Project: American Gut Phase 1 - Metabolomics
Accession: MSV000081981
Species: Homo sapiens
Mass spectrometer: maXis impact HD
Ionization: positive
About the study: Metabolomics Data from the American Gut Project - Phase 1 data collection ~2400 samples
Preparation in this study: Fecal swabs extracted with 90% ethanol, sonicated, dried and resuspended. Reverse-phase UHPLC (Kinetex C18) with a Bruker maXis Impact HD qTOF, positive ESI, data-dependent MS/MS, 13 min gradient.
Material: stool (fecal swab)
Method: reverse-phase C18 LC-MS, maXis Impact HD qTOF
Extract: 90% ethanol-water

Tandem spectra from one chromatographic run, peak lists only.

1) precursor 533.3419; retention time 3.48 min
<pre>
1) 89.0611   100
2) 133.0876   86
3) 144.0777   34
4) 166.0879   30
5) 177.1109   82
6) 193.0480   39
7) 199.1246   31
8) 254.1372   26
9) 349.1909   31
10) 525.3298   29
11) 527.3104   61
12) 527.8124   36
13) 531.2905   70
14) 531.7897   40
</pre>

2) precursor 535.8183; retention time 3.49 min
<pre>
1) 89.0610   100
2) 133.0875   56
3) 144.0778   44
4) 166.0903   33
5) 173.0777   17
6) 177.1115   41
7) 193.0517   23
8) 210.1180   19
9) 232.1343   26
10) 254.1433   28
11) 527.3033   54
12) 527.8096   34
13) 528.3117   28
14) 535.8193   42
</pre>

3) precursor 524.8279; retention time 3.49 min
<pre>
1) 87.0456   22
2) 89.0603   73
3) 133.0856   100
4) 144.0781   17
5) 147.0695   11
6) 155.1007   25
7) 166.0889   18
8) 175.0965   13
9) 177.1134   50
10) 188.1041   21
11) 199.1272   13
12) 221.1412   33
13) 309.1987   11
14) 523.2747   27
</pre>

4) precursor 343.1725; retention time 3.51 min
<pre>
1) 84.0829   3
2) 106.9267   2
3) 110.0693   2
4) 176.8918   2
5) 193.1174   2
6) 212.1287   3
7) 331.9516   3
8) 333.1545   4
9) 341.2776   3
10) 343.1716   100
</pre>

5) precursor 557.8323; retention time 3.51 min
<pre>
1) 89.0604   84
2) 133.0858   93
3) 144.0769   35
4) 166.0901   33
5) 177.1109   59
6) 188.1044   44
7) 210.1181   44
8) 232.1317   30
9) 298.1719   23
10) 546.8392   51
11) 547.3394   26
12) 549.3200   100
13) 549.8205   28
14) 557.8298   77
</pre>

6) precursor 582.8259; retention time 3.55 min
<pre>
1) 89.0603   17
2) 133.0854   51
3) 175.0999   14
4) 177.1127   17
5) 221.1388   16
6) 232.1306   13
7) 276.1577   12
8) 571.3344   25
9) 571.8352   14
10) 579.3115   9
11) 579.8438   54
12) 580.3486   23
13) 580.8517   14
14) 582.8257   100
</pre>

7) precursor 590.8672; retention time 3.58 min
<pre>
1) 89.0601   69
2) 133.0858   100
3) 144.0788   10
4) 166.0930   11
5) 177.1113   46
6) 188.1049   14
7) 210.1179   11
8) 221.1423   28
9) 243.1635   9
10) 265.1631   15
11) 276.1578   7
12) 295.6915   8
13) 298.1719   8
14) 589.3137   37
</pre>

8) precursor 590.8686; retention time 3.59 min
<pre>
1) 89.0607   97
2) 102.0682   10
3) 103.0416   16
4) 131.0656   12
5) 133.0855   100
6) 155.1017   11
7) 177.1119   49
8) 210.1148   17
9) 232.1296   31
10) 243.1511   14
11) 254.1420   14
12) 265.1668   11
13) 582.8546   22
14) 589.3079   30
</pre>

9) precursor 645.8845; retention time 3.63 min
<pre>
1) 89.0600   51
2) 102.0678   26
3) 133.0857   74
4) 177.1139   41
5) 221.1394   15
6) 265.1637   17
7) 634.8928   25
8) 635.3936   20
9) 637.3682   49
10) 637.8787   23
11) 643.4092   43
12) 643.9139   22
13) 644.0083   17
14) 645.8875   100
</pre>

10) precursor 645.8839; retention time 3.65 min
<pre>
1) 89.0599   66
2) 133.0868   82
3) 144.0773   16
4) 155.0983   16
5) 177.1153   23
6) 210.1162   19
7) 609.6643   9
8) 635.3939   9
9) 637.3820   33
10) 637.8778   18
11) 638.3868   15
12) 643.4056   27
13) 643.9125   14
14) 645.8862   100
</pre>

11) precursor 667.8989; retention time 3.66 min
<pre>
1) 89.0607   50
2) 133.0854   45
3) 144.0759   28
4) 175.0991   12
5) 177.1145   11
6) 287.1492   11
7) 295.6915   10
8) 656.9153   20
9) 657.4191   23
10) 659.3807   26
11) 659.8880   22
12) 665.4290   44
13) 665.9216   24
14) 667.8965   100
</pre>

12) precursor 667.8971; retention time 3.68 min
<pre>
1) 89.0603   96
2) 133.0868   99
3) 144.0784   34
4) 177.1125   18
5) 188.1098   20
6) 221.1371   18
7) 274.1767   20
8) 276.1454   23
9) 309.1920   20
10) 656.9058   35
11) 659.4037   38
12) 659.8785   25
13) 665.4220   24
14) 667.9008   100
</pre>

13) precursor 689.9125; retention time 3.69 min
<pre>
1) 87.0448   14
2) 89.0619   24
3) 133.0832   17
4) 177.1135   28
5) 178.1205   22
6) 210.1168   18
7) 221.1399   25
8) 254.1441   15
9) 678.9277   18
10) 681.3929   35
11) 681.9152   13
12) 687.4260   33
13) 687.9355   28
14) 689.9055   100
</pre>

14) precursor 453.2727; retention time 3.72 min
<pre>
1) 80.0541   10
2) 89.0610   21
3) 125.0975   8
4) 133.0858   24
5) 146.0934   8
6) 155.1009   7
7) 177.1118   13
8) 215.1277   100
9) 216.1359   14
10) 259.1581   8
11) 303.1738   8
12) 435.2530   19
13) 436.2593   7
14) 453.2701   15
</pre>

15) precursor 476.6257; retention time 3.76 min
<pre>
1) 80.0535   12
2) 89.0603   66
3) 102.0681   21
4) 124.0821   20
5) 133.0849   100
6) 146.0950   11
7) 155.0974   17
8) 168.1040   16
9) 177.1117   56
10) 188.0961   7
11) 221.1376   44
12) 243.1516   21
13) 254.1452   9
14) 265.1657   9
</pre>

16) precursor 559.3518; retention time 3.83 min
<pre>
1) 89.0591   6
2) 125.0964   4
3) 133.0866   5
4) 197.1169   4
5) 215.1283   100
6) 216.1314   13
7) 259.1548   9
8) 303.1804   10
9) 523.3106   16
10) 524.3162   5
11) 541.3209   23
12) 559.3542   11
</pre>

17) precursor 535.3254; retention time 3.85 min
<pre>
1) 87.0435   16
2) 89.0609   88
3) 102.0698   28
4) 124.0814   28
5) 133.0881   100
6) 146.1020   13
7) 155.0983   32
8) 177.1116   90
9) 188.1030   14
10) 199.1277   11
11) 221.1388   33
12) 283.1771   12
13) 331.1779   14
14) 533.2513   56
</pre>

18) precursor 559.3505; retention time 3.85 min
<pre>
1) 89.0597   16
2) 133.0872   14
3) 177.1105   4
4) 215.1282   100
5) 216.1298   7
6) 241.1389   5
7) 259.1544   10
8) 303.1808   14
9) 375.1971   5
10) 523.3117   18
11) 541.3213   15
12) 557.3123   14
13) 557.6420   14
14) 559.3561   13
</pre>

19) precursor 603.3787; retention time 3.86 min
<pre>
1) 89.0618   9
2) 133.0856   11
3) 197.1168   6
4) 215.1280   100
5) 216.1285   12
6) 241.1428   4
7) 259.1538   16
8) 303.1804   12
9) 347.2077   9
10) 567.3380   14
11) 568.3396   4
12) 585.3478   14
13) 586.3476   5
14) 603.3759   23
</pre>

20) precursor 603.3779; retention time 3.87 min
<pre>
1) 89.0607   6
2) 133.0858   5
3) 215.1280   100
4) 216.1305   10
5) 259.1541   12
6) 303.1808   12
7) 347.2033   5
8) 567.3321   16
9) 568.3378   5
10) 585.3466   11
11) 586.3546   7
12) 603.3747   20
</pre>

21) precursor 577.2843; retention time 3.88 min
<pre>
1) 80.0547   7
2) 89.0580   7
3) 102.0667   13
4) 133.0856   44
5) 155.1000   12
6) 177.1123   15
7) 188.1120   11
8) 215.1289   7
9) 221.1385   23
10) 225.1837   8
11) 262.1279   7
12) 519.2875   10
13) 575.6825   8
14) 577.2815   100
</pre>

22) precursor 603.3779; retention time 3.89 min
<pre>
1) 89.0627   6
2) 133.0884   10
3) 197.1163   7
4) 215.1285   100
5) 216.1311   10
6) 259.1558   17
7) 303.1797   13
8) 347.2004   5
9) 567.3373   12
10) 585.3430   16
11) 586.3527   5
12) 601.3340   5
13) 603.3804   19
</pre>

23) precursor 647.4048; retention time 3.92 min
<pre>
1) 89.0591   8
2) 133.0871   12
3) 197.1176   7
4) 215.1280   100
5) 216.1302   9
6) 259.1540   13
7) 303.1802   14
8) 347.2035   5
9) 611.3639   8
10) 629.3735   14
11) 647.3998   18
</pre>

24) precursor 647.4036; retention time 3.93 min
<pre>
1) 89.0601   4
2) 133.0862   7
3) 197.1190   7
4) 215.1280   100
5) 216.1321   6
6) 259.1556   15
7) 303.1810   20
8) 347.2047   5
9) 463.2471   5
10) 611.3692   10
11) 629.3732   9
12) 630.3766   6
13) 647.4089   23
</pre>

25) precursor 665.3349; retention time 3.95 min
<pre>
1) 133.0923   4
2) 177.1088   5
3) 185.1212   5
4) 189.1075   4
5) 251.1329   4
6) 286.1280   4
7) 359.6861   4
8) 468.1058   4
9) 521.2884   4
10) 594.2843   4
11) 607.3270   12
12) 623.0076   5
13) 645.7021   3
14) 665.3358   100
</pre>

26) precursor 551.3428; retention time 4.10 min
<pre>
1) 89.0597   7
2) 131.0708   4
3) 133.0876   10
4) 199.1329   100
5) 200.1358   16
6) 229.1419   12
7) 287.1873   5
8) 548.3131   30
9) 549.3141   6
</pre>

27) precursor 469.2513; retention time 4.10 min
<pre>
1) 89.0622   7
2) 169.1187   11
3) 171.1018   8
4) 215.1258   15
5) 348.1667   7
6) 363.3311   7
7) 373.2159   18
8) 383.2132   10
9) 427.2463   14
10) 428.2446   8
11) 429.2560   9
12) 449.2531   27
13) 467.2675   8
14) 469.2522   100
</pre>

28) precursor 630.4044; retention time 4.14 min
<pre>
1) 89.0593   14
2) 133.0869   9
3) 166.0926   5
4) 199.1340   100
5) 200.1338   4
6) 595.3680   9
7) 630.4077   37
</pre>

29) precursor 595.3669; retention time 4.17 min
<pre>
1) 81.0752   5
2) 89.0579   5
3) 155.1025   5
4) 183.1355   8
5) 199.1342   100
6) 200.1404   12
7) 243.1685   4
8) 297.1652   5
9) 331.2136   7
10) 577.2936   5
11) 592.3314   14
12) 592.8318   5
</pre>

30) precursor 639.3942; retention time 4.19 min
<pre>
1) 89.0616   6
2) 115.0751   7
3) 133.0845   6
4) 155.0984   7
5) 175.0981   7
6) 199.1337   100
7) 200.1377   25
8) 225.1526   7
9) 243.1620   6
10) 477.2745   7
11) 635.3725   6
12) 636.3686   50
13) 637.3634   10
14) 639.4033   7
</pre>

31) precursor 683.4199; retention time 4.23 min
<pre>
1) 87.0443   7
2) 124.0836   5
3) 133.0923   6
4) 143.1110   7
5) 199.1326   100
6) 200.1345   16
7) 276.1562   5
8) 287.1944   6
9) 331.2025   9
10) 357.2358   6
11) 679.3837   9
12) 680.2791   6
13) 680.3828   35
14) 681.4092   7
</pre>

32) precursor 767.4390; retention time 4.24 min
<pre>
1) 133.0873   5
2) 145.0985   5
3) 157.1010   3
4) 199.1327   18
5) 200.1380   10
6) 327.1859   3
7) 333.0405   3
8) 403.1812   4
9) 509.8273   3
10) 626.3871   3
11) 687.4346   4
12) 719.0878   5
13) 765.4034   4
14) 767.4393   100
</pre>

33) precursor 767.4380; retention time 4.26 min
<pre>
1) 147.1179   4
2) 199.1323   25
3) 200.0993   3
4) 200.1326   5
5) 431.2243   3
6) 595.3394   3
7) 626.3295   3
8) 659.2998   3
9) 687.4145   3
10) 687.4554   4
11) 721.7850   3
12) 763.4774   3
13) 765.4268   5
14) 767.4441   100
</pre>

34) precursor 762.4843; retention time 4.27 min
<pre>
1) 133.0889   12
2) 199.1329   100
3) 200.1325   13
4) 215.1265   12
5) 245.1595   13
6) 267.1947   10
7) 376.0402   13
8) 435.8529   12
9) 460.1637   12
10) 489.9234   11
11) 618.6842   12
12) 646.4281   11
13) 727.4532   11
14) 762.4937   57
</pre>

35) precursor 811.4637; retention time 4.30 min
<pre>
1) 133.0890   8
2) 139.1111   9
3) 164.9266   9
4) 166.0892   8
5) 199.1291   24
6) 200.1394   9
7) 356.6822   11
8) 403.1955   13
9) 555.2831   12
10) 670.3926   9
11) 682.4073   11
12) 690.4311   9
13) 731.4636   10
14) 811.4617   100
</pre>

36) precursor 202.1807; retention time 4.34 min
<pre>
1) 81.0697   6
2) 112.0364   10
3) 115.9815   5
4) 129.0739   6
5) 174.1861   11
6) 175.1933   5
7) 184.1734   16
8) 188.1288   8
9) 202.1780   100
</pre>

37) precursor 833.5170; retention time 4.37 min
<pre>
1) 353.2465   13
2) 371.2462   5
3) 389.2676   4
4) 407.2770   15
5) 424.3086   8
6) 427.2460   95
7) 428.2482   27
8) 429.2608   100
9) 430.2633   28
10) 831.5138   7
11) 833.5139   13
</pre>

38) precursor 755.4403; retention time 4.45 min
<pre>
1) 184.1517   4
2) 193.0498   7
3) 385.0919   9
4) 393.2210   6
5) 429.1139   4
6) 473.1370   4
7) 549.3328   4
8) 637.0012   4
9) 651.1805   6
10) 751.4822   5
11) 753.3214   8
12) 753.3758   5
13) 753.4255   4
14) 755.4444   100
</pre>

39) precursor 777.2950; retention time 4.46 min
<pre>
1) 133.0812   9
2) 143.1106   22
3) 163.1085   7
4) 177.0948   8
5) 185.1210   7
6) 229.1424   7
7) 340.2257   8
8) 364.8772   8
9) 458.2199   8
10) 695.4463   8
11) 716.3959   8
12) 745.8504   7
13) 775.4056   11
14) 777.2944   100
</pre>

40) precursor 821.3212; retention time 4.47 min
<pre>
1) 133.0841   8
2) 238.0803   5
3) 254.1460   6
4) 303.2185   5
5) 329.7663   5
6) 341.0081   5
7) 367.0662   5
8) 419.2373   6
9) 430.1209   6
10) 537.0803   5
11) 585.2634   6
12) 793.3303   5
13) 819.4328   5
14) 821.3247   100
</pre>

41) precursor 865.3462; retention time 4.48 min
<pre>
1) 219.0642   8
2) 237.0741   9
3) 385.0917   7
4) 463.2541   13
5) 489.4975   7
6) 577.0979   9
7) 774.2059   7
8) 781.2993   8
9) 861.3679   8
10) 862.3840   16
11) 863.2456   7
12) 863.2966   9
13) 863.4131   8
14) 865.3550   100
</pre>

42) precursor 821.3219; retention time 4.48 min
<pre>
1) 175.0966   21
2) 215.0343   10
3) 386.1003   17
4) 388.9173   11
5) 424.9854   13
6) 581.7898   11
7) 585.3563   13
8) 739.3214   11
9) 762.3188   12
10) 800.6201   11
11) 801.3337   11
12) 813.4973   10
13) 819.4173   20
14) 821.3245   100
</pre>

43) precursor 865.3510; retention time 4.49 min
<pre>
1) 133.0856   7
2) 165.0221   7
3) 185.1455   6
4) 237.0805   13
5) 369.2238   6
6) 387.2342   6
7) 469.2533   8
8) 595.2303   6
9) 649.3300   7
10) 754.5305   5
11) 861.3931   10
12) 862.4120   7
13) 863.4449   11
14) 865.3436   100
</pre>

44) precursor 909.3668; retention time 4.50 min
<pre>
1) 165.1703   6
2) 247.0861   6
3) 331.7009   6
4) 361.1294   6
5) 430.1256   14
6) 623.3585   7
7) 809.5115   8
8) 889.3887   6
9) 905.4061   11
10) 905.4592   7
11) 906.4404   6
12) 907.4950   7
13) 907.7359   6
14) 909.3721   100
</pre>

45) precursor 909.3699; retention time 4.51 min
<pre>
1) 194.0549   5
2) 237.0766   8
3) 367.1234   4
4) 373.1064   4
5) 393.2310   4
6) 430.1119   6
7) 431.1228   4
8) 549.0140   4
9) 660.9790   5
10) 873.4684   4
11) 905.3977   7
12) 906.4064   9
13) 907.4637   10
14) 909.3760   100
</pre>

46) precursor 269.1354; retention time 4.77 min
<pre>
1) 149.1304   8
2) 150.0976   13
3) 154.9404   8
4) 164.8447   9
5) 167.0267   11
6) 201.0461   5
7) 210.9859   7
8) 269.1356   100
</pre>

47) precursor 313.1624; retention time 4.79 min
<pre>
1) 133.1040   8
2) 141.0874   9
3) 170.1217   6
4) 173.0128   8
5) 195.0392   5
6) 217.1407   7
7) 249.1100   6
8) 252.1738   6
9) 260.9289   5
10) 276.1612   6
11) 294.1844   6
12) 311.1497   14
13) 311.1881   7
14) 313.1616   100
</pre>

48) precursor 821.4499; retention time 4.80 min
<pre>
1) 188.0725   7
2) 263.2120   9
3) 541.2921   9
4) 648.9981   8
5) 674.3200   9
6) 727.3334   7
7) 727.3689   7
8) 741.3144   10
9) 763.2560   8
10) 810.9065   8
11) 817.5256   7
12) 818.5014   8
13) 819.3995   8
14) 821.4498   100
</pre>

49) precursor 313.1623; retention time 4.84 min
<pre>
1) 79.0547   4
2) 93.0693   4
3) 147.0670   5
4) 153.0579   5
5) 209.1156   5
6) 209.1533   5
7) 210.1163   12
8) 231.0930   3
9) 311.1698   4
10) 313.1612   100
</pre>

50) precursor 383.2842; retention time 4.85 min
<pre>
1) 171.1381   100
2) 172.1418   13
3) 365.2532   9
</pre>

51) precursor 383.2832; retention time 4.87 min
<pre>
1) 171.1380   100
2) 172.1416   11
3) 365.2514   9
</pre>

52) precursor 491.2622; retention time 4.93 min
<pre>
1) 445.2429   4
2) 489.2677   100
3) 491.2640   46
</pre>

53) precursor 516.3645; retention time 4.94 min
<pre>
1) 89.0598   4
2) 171.1384   100
3) 172.1418   11
4) 497.3321   17
5) 498.3355   4
6) 514.3586   23
</pre>

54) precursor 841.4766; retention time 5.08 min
<pre>
1) 171.1335   4
2) 197.1104   4
3) 199.1265   5
4) 215.1269   5
5) 310.2787   7
6) 334.1095   5
7) 349.1956   4
8) 634.6179   6
9) 690.9026   4
10) 742.1298   5
11) 781.3085   4
12) 784.4800   5
13) 838.5373   5
14) 841.4745   100
</pre>

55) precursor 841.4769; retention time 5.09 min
<pre>
1) 143.0359   6
2) 171.1341   14
3) 172.1394   9
4) 199.1330   31
5) 215.1286   15
6) 237.0540   6
7) 301.1788   7
8) 396.6941   8
9) 483.2106   7
10) 783.4786   9
11) 837.5341   13
12) 838.2524   9
13) 838.4572   15
14) 841.4770   100
</pre>

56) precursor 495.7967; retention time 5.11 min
<pre>
1) 87.0458   11
2) 107.0847   10
3) 128.1206   14
4) 133.0858   21
5) 135.0221   10
6) 147.0601   12
7) 171.1362   100
8) 172.1440   13
9) 178.1167   11
10) 193.1969   12
11) 197.1514   19
12) 201.0606   13
13) 421.1484   13
14) 430.1203   13
</pre>

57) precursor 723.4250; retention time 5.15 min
<pre>
1) 411.2495   100
2) 412.2490   14
3) 413.2536   4
4) 445.2273   8
5) 595.3807   4
6) 711.6978   5
7) 721.4250   11
</pre>

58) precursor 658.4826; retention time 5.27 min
<pre>
1) 89.0632   6
2) 117.0917   100
3) 118.0951   12
4) 175.1326   52
5) 185.1491   6
6) 232.1286   6
7) 233.1762   21
8) 291.2207   31
9) 357.2150   7
10) 367.2656   6
11) 465.3383   6
12) 595.3077   8
13) 655.3198   6
14) 658.4875   10
</pre>

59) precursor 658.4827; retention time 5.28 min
<pre>
1) 115.0747   14
2) 117.0910   100
3) 118.0882   10
4) 173.1202   13
5) 175.1332   52
6) 185.1490   20
7) 231.1574   9
8) 233.1737   34
9) 247.8548   12
10) 277.0966   9
11) 407.3013   14
12) 503.2910   9
13) 655.2954   13
14) 658.4766   16
</pre>

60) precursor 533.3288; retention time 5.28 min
<pre>
1) 159.1138   10
2) 163.1108   10
3) 177.0865   9
4) 215.1274   14
5) 231.1755   11
6) 284.1465   9
7) 293.2097   10
8) 355.1987   10
9) 375.2015   14
10) 449.1917   9
11) 530.0317   9
12) 531.2761   17
13) 531.3487   13
14) 533.3268   100
</pre>

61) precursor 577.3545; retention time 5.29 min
<pre>
1) 98.9865   8
2) 99.0822   7
3) 130.0593   6
4) 133.0862   11
5) 148.9338   6
6) 183.1042   6
7) 185.1653   6
8) 216.1246   7
9) 323.2573   7
10) 357.1335   11
11) 405.1620   7
12) 575.1603   8
13) 575.3609   7
14) 577.3552   100
</pre>

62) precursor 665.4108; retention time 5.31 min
<pre>
1) 178.1256   7
2) 185.1562   8
3) 335.1687   11
4) 339.2584   9
5) 357.1469   25
6) 596.2052   7
7) 607.4557   7
8) 609.2812   7
9) 661.4192   9
10) 661.6125   10
11) 662.4026   11
12) 663.3806   12
13) 663.4366   14
14) 665.4077   100
</pre>

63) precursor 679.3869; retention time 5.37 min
<pre>
1) 89.0619   10
2) 178.1129   8
3) 193.0682   8
4) 269.2050   10
5) 327.1198   9
6) 357.1393   19
7) 359.2195   10
8) 371.1702   22
9) 531.2832   10
10) 557.2766   8
11) 676.6952   9
12) 677.4067   37
13) 677.4551   38
14) 679.3895   100
</pre>

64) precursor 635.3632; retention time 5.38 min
<pre>
1) 135.1134   4
2) 145.1018   5
3) 243.1564   5
4) 257.1900   8
5) 345.2201   5
6) 399.2150   5
7) 437.2591   5
8) 519.2595   6
9) 557.3031   4
10) 579.2783   7
11) 632.3752   7
12) 632.4157   4
13) 633.3994   6
14) 635.3616   100
</pre>

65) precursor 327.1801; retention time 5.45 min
<pre>
1) 85.0999   6
2) 91.0553   11
3) 105.0709   7
4) 163.1494   6
5) 175.1452   8
6) 187.1183   6
7) 196.0957   8
8) 217.0836   10
9) 255.9853   8
10) 284.0944   5
11) 286.1287   8
12) 303.1607   6
13) 325.1206   7
14) 327.1797   100
</pre>

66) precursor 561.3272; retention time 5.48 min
<pre>
1) 95.0874   15
2) 145.1042   31
3) 147.1138   14
4) 159.1190   18
5) 193.1667   10
6) 200.1757   10
7) 202.1598   10
8) 227.1991   17
9) 234.0999   11
10) 261.1865   16
11) 320.2371   16
12) 321.2115   13
13) 501.2674   16
14) 561.3237   100
</pre>

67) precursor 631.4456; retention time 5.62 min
<pre>
1) 89.0599   5
2) 133.0855   6
3) 199.1696   100
4) 200.1730   13
5) 613.4164   10
6) 614.4213   4
7) 631.4458   15
</pre>

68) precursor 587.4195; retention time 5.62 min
<pre>
1) 133.0862   4
2) 199.1696   100
3) 200.1734   13
4) 569.3879   13
5) 587.4181   10
</pre>

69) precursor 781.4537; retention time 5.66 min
<pre>
1) 131.0825   5
2) 161.1322   4
3) 177.1097   3
4) 185.1375   3
5) 237.1107   4
6) 261.1363   5
7) 371.1569   4
8) 522.7305   4
9) 531.2987   3
10) 777.5018   5
11) 778.4772   3
12) 779.4404   4
13) 779.5198   21
14) 781.4532   100
</pre>

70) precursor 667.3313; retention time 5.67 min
<pre>
1) 131.0835   10
2) 133.0875   11
3) 199.1685   14
4) 227.1756   22
5) 287.1995   16
6) 341.2138   13
7) 359.2243   17
8) 427.2467   13
9) 549.2624   10
10) 607.3132   44
11) 609.3141   13
12) 665.3651   16
13) 665.4367   11
14) 667.3342   100
</pre>

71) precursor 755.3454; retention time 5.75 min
<pre>
1) 131.0854   13
2) 197.1335   10
3) 238.1703   7
4) 313.2171   7
5) 453.2614   12
6) 455.2384   7
7) 513.2808   11
8) 633.3177   11
9) 635.3082   12
10) 693.3386   23
11) 695.3289   14
12) 751.4803   7
13) 753.3755   43
14) 755.3496   100
</pre>

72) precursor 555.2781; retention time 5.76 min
<pre>
1) 87.0487   10
2) 102.0653   10
3) 129.0723   10
4) 133.1000   18
5) 159.1176   12
6) 199.1273   18
7) 199.1770   20
8) 227.1989   15
9) 281.2507   24
10) 299.2577   12
11) 379.1765   11
12) 495.2616   21
13) 553.3036   14
14) 555.2751   100
</pre>

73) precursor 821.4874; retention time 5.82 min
<pre>
1) 133.0858   7
2) 171.1382   9
3) 172.1427   5
4) 216.1313   6
5) 279.2056   3
6) 385.1659   3
7) 523.8388   3
8) 633.3658   3
9) 699.3660   5
10) 817.5275   6
11) 818.5124   4
12) 819.4342   4
13) 819.5326   4
14) 821.4846   100
</pre>

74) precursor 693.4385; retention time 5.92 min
<pre>
1) 143.0857   3
2) 183.1145   2
3) 315.2336   2
4) 455.2802   3
5) 457.2575   2
6) 536.2657   3
7) 552.5353   2
8) 575.3262   4
9) 637.3292   5
10) 689.4387   6
11) 690.4456   26
12) 691.3977   6
13) 691.4559   12
14) 693.4412   100
</pre>

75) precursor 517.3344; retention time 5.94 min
<pre>
1) 95.0873   9
2) 133.0879   4
3) 177.1581   5
4) 203.1776   4
5) 261.2209   4
6) 323.2333   5
7) 335.2204   6
8) 444.2776   4
9) 468.8241   4
10) 514.3003   10
11) 515.3128   7
12) 515.3528   4
13) 515.7812   4
14) 517.3337   100
</pre>

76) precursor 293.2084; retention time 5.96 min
<pre>
1) 115.0595   9
2) 133.1029   6
3) 149.0844   8
4) 150.0236   10
5) 163.0028   5
6) 265.1289   8
7) 265.2164   7
8) 273.1074   5
9) 277.1812   5
10) 293.2122   100
</pre>

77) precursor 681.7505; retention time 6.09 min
<pre>
1) 89.0596   51
2) 117.0897   20
3) 133.0847   88
4) 177.1105   71
5) 188.1060   18
6) 221.1442   22
7) 271.1416   17
8) 297.2458   21
9) 407.2016   38
10) 661.4120   31
11) 678.4106   47
12) 678.9645   17
13) 679.4210   87
14) 681.7513   100
</pre>

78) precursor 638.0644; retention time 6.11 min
<pre>
1) 85.1008   20
2) 87.0454   23
3) 89.0608   64
4) 133.0854   100
5) 144.0773   25
6) 177.1120   59
7) 210.1197   23
8) 221.1387   45
9) 247.2058   21
10) 291.2305   36
11) 451.2321   27
12) 635.4028   32
13) 636.4003   41
14) 638.0604   55
</pre>

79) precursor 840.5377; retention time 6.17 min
<pre>
1) 227.1998   2
2) 228.2050   2
3) 639.3567   3
4) 836.5855   2
5) 837.5033   4
6) 838.0028   5
7) 838.5081   2
8) 840.5381   100
</pre>

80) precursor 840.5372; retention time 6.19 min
<pre>
1) 227.1997   2
2) 228.2048   2
3) 639.3575   2
4) 836.5838   2
5) 837.4969   2
6) 838.0038   1
7) 840.5389   100
</pre>

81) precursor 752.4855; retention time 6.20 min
<pre>
1) 227.2002   1
2) 551.3020   2
3) 752.4856   100
</pre>

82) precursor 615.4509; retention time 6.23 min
<pre>
1) 89.0604   4
2) 133.0862   7
3) 227.2010   100
4) 228.2039   17
5) 597.4210   18
6) 598.4238   6
7) 615.4510   18
</pre>

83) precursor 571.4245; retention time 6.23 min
<pre>
1) 89.0600   4
2) 227.2010   100
3) 228.2047   17
4) 553.3951   13
5) 554.3990   4
6) 571.4244   8
</pre>

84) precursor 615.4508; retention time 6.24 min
<pre>
1) 89.0603   4
2) 133.0866   5
3) 227.2010   100
4) 228.2041   17
5) 597.4205   15
6) 598.4241   5
7) 615.4510   17
</pre>

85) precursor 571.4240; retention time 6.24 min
<pre>
1) 133.0863   4
2) 227.2009   100
3) 228.2045   16
4) 553.3953   13
5) 554.3982   4
6) 571.4236   8
</pre>

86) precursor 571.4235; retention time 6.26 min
<pre>
1) 227.2008   100
2) 228.2038   17
3) 553.3947   13
4) 554.3982   4
5) 571.4247   8
</pre>

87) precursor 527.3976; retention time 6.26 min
<pre>
1) 227.2008   100
2) 228.2039   16
3) 509.3683   13
4) 527.3976   4
</pre>

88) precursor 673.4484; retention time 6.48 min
<pre>
1) 131.0711   3
2) 168.1082   3
3) 177.1128   4
4) 219.1106   3
5) 240.1254   3
6) 247.2051   4
7) 309.2789   3
8) 327.2830   3
9) 375.1973   3
10) 670.4147   4
11) 670.5035   6
12) 671.4647   5
13) 671.4984   4
14) 673.4485   100
</pre>

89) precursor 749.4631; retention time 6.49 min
<pre>
1) 89.0588   9
2) 103.0425   7
3) 135.0752   5
4) 171.1395   5
5) 177.1146   5
6) 221.1492   5
7) 227.2018   11
8) 637.4123   5
9) 691.4083   5
10) 746.4969   7
11) 746.5224   9
12) 747.4503   6
13) 747.5011   5
14) 749.4664   100
</pre>

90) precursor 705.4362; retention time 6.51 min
<pre>
1) 89.0586   4
2) 171.1376   10
3) 184.0717   4
4) 227.2019   16
5) 242.2785   4
6) 243.1472   5
7) 523.3317   4
8) 643.3625   6
9) 701.9489   4
10) 702.4188   4
11) 702.5062   18
12) 703.4188   12
13) 703.5122   5
14) 705.4371   100
</pre>

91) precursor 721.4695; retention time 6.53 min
<pre>
1) 157.1007   8
2) 485.2871   9
3) 545.3110   7
4) 603.3505   6
5) 605.3260   11
6) 663.3737   7
7) 665.3440   18
8) 666.3576   7
9) 717.4779   14
10) 718.4703   23
11) 719.4276   14
12) 719.4890   31
13) 719.9426   9
14) 721.4738   100
</pre>
